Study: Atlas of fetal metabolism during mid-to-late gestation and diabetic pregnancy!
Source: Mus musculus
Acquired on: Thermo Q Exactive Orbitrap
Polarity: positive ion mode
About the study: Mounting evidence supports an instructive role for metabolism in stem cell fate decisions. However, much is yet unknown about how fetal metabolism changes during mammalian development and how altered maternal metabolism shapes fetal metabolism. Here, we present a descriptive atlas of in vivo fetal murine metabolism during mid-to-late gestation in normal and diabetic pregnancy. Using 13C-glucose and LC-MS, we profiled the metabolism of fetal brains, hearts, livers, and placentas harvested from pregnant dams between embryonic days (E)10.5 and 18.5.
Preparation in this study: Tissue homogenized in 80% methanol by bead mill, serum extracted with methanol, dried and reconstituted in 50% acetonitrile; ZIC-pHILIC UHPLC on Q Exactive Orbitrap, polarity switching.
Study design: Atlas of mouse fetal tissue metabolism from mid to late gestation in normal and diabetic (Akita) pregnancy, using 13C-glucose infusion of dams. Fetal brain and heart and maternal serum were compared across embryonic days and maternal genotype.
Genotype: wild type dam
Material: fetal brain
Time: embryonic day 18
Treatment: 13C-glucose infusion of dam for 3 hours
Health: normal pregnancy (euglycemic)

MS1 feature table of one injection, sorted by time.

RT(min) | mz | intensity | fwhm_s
10.77 | 231.9925 | 2.2e4 | 21
10.77 | 232.9964 | 2.2e4 | 21
10.77 | 219.0293 | 2.2e4 | 17
10.77 | 296.0967 | 2.0e4 | 14
10.77 | 608.0891 | 1.8e4 | 14
10.77 | 609.0923 | 1.5e4 | 14
10.77 | 300.0652 | 1.2e4 | 21
10.77 | 258.0360 | 1.1e4 | 21
10.77 | 224.0756 | 1.0e4 | 17
10.77 | 561.9668 | 9.8e3 | 17
10.77 | 257.0325 | 9.5e3 | 17
10.77 | 238.0008 | 9.0e3 | 41
10.77 | 180.1014 | 7.8e3 | 83
10.77 | 171.1199 | 7.0e3 | 97
10.83 | 264.0705 | 4.9e4 | 21
10.83 | 212.0529 | 3.5e4 | 31
10.83 | 368.0397 | 2.1e4 | 17
10.83 | 180.0862 | 1.2e4 | 128
10.83 | 487.9946 | 9.6e3 | 24
10.89 | 406.1442 | 7.3e4 | 17
10.89 | 212.1388 | 2.3e4 | 34
10.89 | 286.0524 | 1.7e4 | 14
10.89 | 243.0256 | 1.2e4 | 27
10.89 | 278.0111 | 1.2e4 | 41
10.89 | 239.0040 | 9.6e3 | 38
10.89 | 218.1494 | 9.2e3 | 14
10.89 | 288.2523 | 6.8e3 | 27
10.94 | 189.1497 | 3.1e4 | 20
10.94 | 347.0221 | 2.7e4 | 31
10.94 | 342.0056 | 2.2e4 | 34
10.94 | 344.0122 | 2.1e4 | 31
10.94 | 243.1366 | 2.0e4 | 194
10.94 | 343.0086 | 1.7e4 | 34
10.94 | 369.0041 | 1.3e4 | 20
10.94 | 189.1230 | 1.2e4 | 87
10.94 | 144.1379 | 1.0e4 | 90
10.94 | 363.9873 | 9.7e3 | 52
10.94 | 299.3044 | 9.3e3 | 115
10.94 | 170.1283 | 8.0e3 | 44
10.94 | 364.9904 | 7.5e3 | 14
10.94 | 364.0485 | 7.2e3 | 17
10.94 | 274.2729 | 7.2e3 | 83
11.01 | 298.1863 | 9.4e4 | 31
11.01 | 505.9730 | 3.3e4 | 20
11.01 | 322.9914 | 2.7e4 | 34
11.01 | 527.0322 | 2.4e4 | 17
11.01 | 340.0618 | 2.2e4 | 27
11.01 | 233.1488 | 1.3e4 | 17
11.01 | 239.1481 | 1.3e4 | 144
11.01 | 603.9344 | 1.2e4 | 28
11.01 | 365.9939 | 9.0e3 | 27
11.06 | 86.0604 | 1.1e5 | 34
11.06 | 306.0743 | 9.3e4 | 17
11.06 | 306.0920 | 8.9e4 | 17
11.06 | 505.9570 | 5.6e4 | 28
11.06 | 372.0339 | 4.0e4 | 24
11.06 | 546.9852 | 3.5e4 | 24
11.06 | 328.0739 | 3.3e4 | 17
11.06 | 190.1565 | 2.9e4 | 20
11.06 | 189.1315 | 2.8e4 | 24
11.06 | 522.9860 | 2.7e4 | 28
11.06 | 189.0897 | 2.6e4 | 17
11.06 | 527.9390 | 2.5e4 | 28
11.06 | 112.0506 | 1.0e4 | 131
11.06 | 213.1213 | 8.4e3 | 34
11.06 | 331.0010 | 7.9e3 | 62
11.06 | 122.0599 | 7.7e3 | 118
11.06 | 353.2057 | 6.5e3 | 34
11.12 | 133.0909 | 1.7e4 | 21
11.12 | 95.0606 | 1.5e4 | 385
11.12 | 328.0566 | 1.4e4 | 13
11.12 | 402.2252 | 1.2e4 | 17
11.12 | 219.0466 | 1.0e4 | 48
11.12 | 185.9899 | 8.3e3 | 83
11.12 | 415.2097 | 7.4e3 | 31
11.12 | 143.0699 | 6.5e3 | 31
11.17 | 464.0796 | 6.3e4 | 17
11.17 | 136.1069 | 4.3e4 | 24
11.17 | 133.0561 | 3.2e4 | 24
11.17 | 133.1135 | 2.3e4 | 28
11.17 | 177.0606 | 2.2e4 | 24
11.17 | 466.0861 | 1.9e4 | 17
11.17 | 157.0854 | 1.1e4 | 124
11.17 | 146.1171 | 7.1e3 | 73
11.17 | 274.1751 | 7.1e3 | 17
11.23 | 112.0870 | 1.8e5 | 80
11.23 | 344.1836 | 9.0e4 | 24
11.23 | 155.0786 | 6.2e4 | 24
11.23 | 424.1005 | 4.4e4 | 17
11.23 | 163.1072 | 2.5e4 | 31
11.23 | 387.1383 | 1.3e4 | 31
11.23 | 137.1101 | 1.2e4 | 17
11.23 | 195.0586 | 1.2e4 | 21
11.23 | 452.0109 | 1.1e4 | 18
11.23 | 70.0657 | 1.1e4 | 21
11.23 | 177.0861 | 9.5e3 | 24
11.23 | 196.0925 | 8.0e3 | 14
11.23 | 384.2194 | 7.8e3 | 111
11.23 | 394.1875 | 7.5e3 | 52
11.29 | 133.1021 | 2.1e4 | 21
11.29 | 133.1012 | 1.5e4 | 24
11.29 | 434.9835 | 1.3e4 | 17
11.29 | 262.9061 | 1.1e4 | 73
11.29 | 133.0865 | 9.5e3 | 21
11.29 | 133.0757 | 8.3e3 | 17
11.29 | 81.0451 | 8.2e3 | 70
11.29 | 186.9115 | 6.1e3 | 24
11.29 | 197.1530 | 5.7e3 | 24
11.35 | 142.9477 | 8.1e4 | 90
11.35 | 212.1045 | 6.2e4 | 32
11.35 | 203.0060 | 3.8e4 | 94
11.35 | 124.0410 | 1.2e4 | 173
11.35 | 240.9243 | 1.1e4 | 115
11.35 | 244.0327 | 8.5e3 | 77
11.35 | 714.8915 | 7.9e3 | 52
11.41 | 212.1164 | 3.0e4 | 35
11.41 | 340.0179 | 1.8e4 | 18
11.41 | 217.9493 | 1.8e4 | 90
11.47 | 369.2481 | 1.1e5 | 28
11.47 | 100.1123 | 9.1e4 | 49
11.47 | 218.9835 | 2.1e4 | 179
11.47 | 166.1433 | 6.8e3 | 60
11.47 | 118.1004 | 6.3e3 | 21
11.52 | 341.0019 | 1.8e5 | 21
11.52 | 362.9837 | 9.4e4 | 21
11.52 | 185.1279 | 2.9e4 | 28
11.52 | 384.9657 | 2.4e4 | 25
11.52 | 714.6414 | 1.9e4 | 35
11.52 | 240.1700 | 7.1e3 | 59
11.58 | 358.0284 | 1.6e5 | 21
11.58 | 598.0658 | 1.3e5 | 17
11.58 | 603.0221 | 3.6e4 | 17
11.58 | 212.0738 | 3.1e4 | 18
11.58 | 179.1280 | 2.8e4 | 32
11.58 | 405.0080 | 2.8e4 | 17
11.58 | 406.1440 | 2.1e4 | 14
11.58 | 601.0752 | 1.8e4 | 17
11.58 | 212.1198 | 1.5e4 | 59
11.58 | 604.0855 | 1.4e4 | 17
11.58 | 422.0343 | 1.4e4 | 17
11.58 | 625.0040 | 1.3e4 | 14
11.58 | 988.7646 | 1.0e4 | 24
11.58 | 988.5840 | 9.4e3 | 28
11.58 | 574.0716 | 7.7e3 | 14
11.58 | 205.0037 | 6.2e3 | 49
11.58 | 175.1072 | 5.7e3 | 42
11.64 | 357.2481 | 1.3e5 | 28
11.64 | 161.0728 | 8.8e3 | 24
11.70 | 372.2148 | 1.1e5 | 21
11.70 | 545.9785 | 3.6e4 | 32
11.70 | 562.9917 | 3.5e4 | 32
11.70 | 586.9918 | 3.3e4 | 28
11.70 | 212.0150 | 3.2e4 | 39
11.70 | 144.1015 | 3.0e4 | 38
11.70 | 581.0022 | 2.3e4 | 24
11.70 | 162.1250 | 1.6e4 | 24
11.70 | 643.9409 | 1.5e4 | 24
11.70 | 567.9603 | 1.0e4 | 24
11.70 | 116.1069 | 8.3e3 | 38
11.70 | 219.0465 | 7.7e3 | 49
11.70 | 205.1178 | 7.2e3 | 38
11.70 | 185.1532 | 6.4e3 | 67
11.70 | 173.1361 | 6.4e3 | 56
11.70 | 118.0905 | 6.0e3 | 28
11.70 | 216.1588 | 5.7e3 | 59
11.76 | 563.9753 | 5.9e4 | 32
11.76 | 183.1098 | 4.4e4 | 24
11.76 | 585.9576 | 2.0e4 | 28
11.76 | 205.0920 | 2.0e4 | 24
11.76 | 545.9621 | 1.6e4 | 24
11.76 | 161.1213 | 1.5e4 | 14
11.76 | 161.1051 | 1.3e4 | 24
11.76 | 281.0862 | 9.8e3 | 14
11.76 | 561.9423 | 9.2e3 | 24
11.76 | 541.0224 | 8.4e3 | 14
11.76 | 198.0005 | 8.1e3 | 45
11.81 | 188.1387 | 1.7e4 | 24
11.81 | 243.1569 | 1.2e4 | 28
11.81 | 665.9233 | 9.3e3 | 21
11.81 | 254.1603 | 9.2e3 | 35
11.81 | 157.0280 | 8.8e3 | 97
11.81 | 567.9448 | 8.2e3 | 21
11.81 | 164.1277 | 8.1e3 | 28
11.81 | 104.0989 | 7.8e3 | 24
11.81 | 183.9743 | 7.2e3 | 45
11.81 | 123.1166 | 6.9e3 | 14
11.81 | 223.0896 | 6.2e3 | 17
11.81 | 226.1792 | 5.9e3 | 42
11.81 | 227.1382 | 5.7e3 | 24
11.81 | 140.0209 | 5.4e3 | 35
11.87 | 158.9216 | 1.0e4 | 83
11.87 | 197.0080 | 9.4e3 | 66
11.87 | 219.9825 | 8.9e3 | 56
11.87 | 213.1227 | 6.9e3 | 45
11.87 | 392.2859 | 5.9e3 | 66
11.87 | 118.1204 | 5.6e3 | 21
11.87 | 246.2420 | 4.9e3 | 17
11.93 | 319.1598 | 9.9e3 | 24
11.93 | 988.5245 | 8.9e3 | 31
11.93 | 186.9113 | 6.3e3 | 24
